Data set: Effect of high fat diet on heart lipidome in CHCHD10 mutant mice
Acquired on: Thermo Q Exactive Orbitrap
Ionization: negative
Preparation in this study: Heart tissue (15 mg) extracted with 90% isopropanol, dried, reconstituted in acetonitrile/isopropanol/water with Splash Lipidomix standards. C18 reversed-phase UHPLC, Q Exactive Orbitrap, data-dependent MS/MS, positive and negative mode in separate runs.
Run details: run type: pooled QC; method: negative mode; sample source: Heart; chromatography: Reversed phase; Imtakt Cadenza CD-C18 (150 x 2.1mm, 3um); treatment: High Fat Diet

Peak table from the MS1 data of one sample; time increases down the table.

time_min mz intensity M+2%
14.47 1165.7207 1.2e5 -
14.48 736.4929 3.1e5 -
14.48 954.5310 1.2e5 -
14.48 804.5182 1.0e5 -
14.49 879.4978 1.3e5 -
14.49 1065.9942 1.2e5 -
14.50 816.5183 1.2e5 -
14.51 1051.4461 8.5e4 -
14.51 1013.4922 3.0e5 -
14.51 878.4961 2.7e5 -
14.51 1036.4970 2.1e5 -
14.51 981.5057 1.5e5 -
14.51 985.4593 1.2e5 -
14.51 1082.4824 1.2e5 -
14.51 852.5714 1.1e5 -
14.51 1166.9906 1.0e5 -
14.51 1166.7243 9.3e4 -
14.53 1024.4608 1.1e5 -
14.53 827.5580 9.0e4 -
14.53 1088.4989 8.6e4 -
14.53 303.2323 8.6e4 -
14.54 969.5152 3.5e5 -
14.54 822.5367 3.0e5 -
14.54 769.5013 2.1e5 -
14.54 1081.4790 2.0e5 -
14.54 634.8809 1.1e5 -
14.54 1009.4784 1.0e5 -
14.54 248.9212 9.8e4 -
14.55 1020.5127 3.0e5 -
14.55 1035.4823 1.3e5 -
14.55 967.4958 2.2e5 -
14.55 1087.4949 1.7e5 -
14.55 1037.4993 1.2e5 -
14.55 1025.4636 9.6e4 -
14.55 1004.5088 9.5e4 -
14.56 821.5340 6.0e5 -
14.56 823.5393 1.2e5 -
14.56 896.4678 9.8e4 -
14.56 747.5570 8.9e4 -
14.56 814.5399 8.6e4 -
14.57 1019.5089 5.4e5 -
14.57 1197.7477 2.9e5 -
14.57 1003.4924 1.9e5 -
14.57 220.8856 1.7e5 -
14.57 970.5168 1.6e5 -
14.58 768.4972 2.9e5 -
14.58 806.5339 1.5e5 -
14.58 557.4571 1.5e5 -
14.59 968.5112 7.4e5 -
14.59 1272.7504 2.6e5 -
14.59 916.5321 2.3e5 -
14.59 746.5535 2.3e5 -
14.59 982.5082 9.3e4 -
14.59 770.5045 8.7e4 -
14.60 892.5313 1.6e5 -
14.61 925.5785 2.4e5 -
14.61 845.4693 1.7e5 -
14.61 1199.7542 1.1e5 -
14.61 326.1869 9.7e4 -
14.61 1271.7471 4.4e5 -
14.61 828.4800 4.3e5 19
14.61 797.5343 3.6e5 19
14.61 842.5146 2.6e5 -
14.61 836.5236 1.6e5 50
14.62 909.5511 8.1e5 -
14.62 669.4500 3.0e5 -
14.62 1273.7546 1.3e5 -
14.62 807.5378 9.4e4 -
14.62 893.5355 9.1e4 -
14.63 924.5761 4.1e5 -
14.63 819.5180 1.0e5 -
14.64 910.5538 4.5e5 -
14.64 791.5181 1.2e5 -
14.64 764.5009 1.1e5 -
14.64 926.5854 9.2e4 -
14.68 911.5557 1.6e5 -
14.69 446.3763 2.5e5 -
14.69 346.0551 9.3e4 -
14.69 977.5365 9.1e4 -
14.72 926.5220 9.1e4 -
14.72 903.5141 8.8e4 -
14.74 783.5015 3.5e5 -
14.74 804.4803 8.8e4 -
14.75 891.4796 8.6e4 -
14.76 918.4961 2.3e5 -
14.76 693.4711 1.6e5 -
14.76 917.4826 1.0e5 -
14.76 963.4765 9.3e4 -
14.76 892.4804 8.6e4 -
14.77 782.4979 7.7e5 -
14.77 901.5067 7.6e5 -
14.77 784.5044 1.1e5 -
14.78 969.4929 1.8e5 -
14.79 789.5274 1.8e5 -
14.79 919.5002 1.2e5 -
14.79 905.5355 8.3e4 -
14.79 902.5811 2.6e5 -
14.79 748.5134 2.1e5 -
14.80 837.5498 7.0e5 11
14.81 832.5507 1.4e5 -
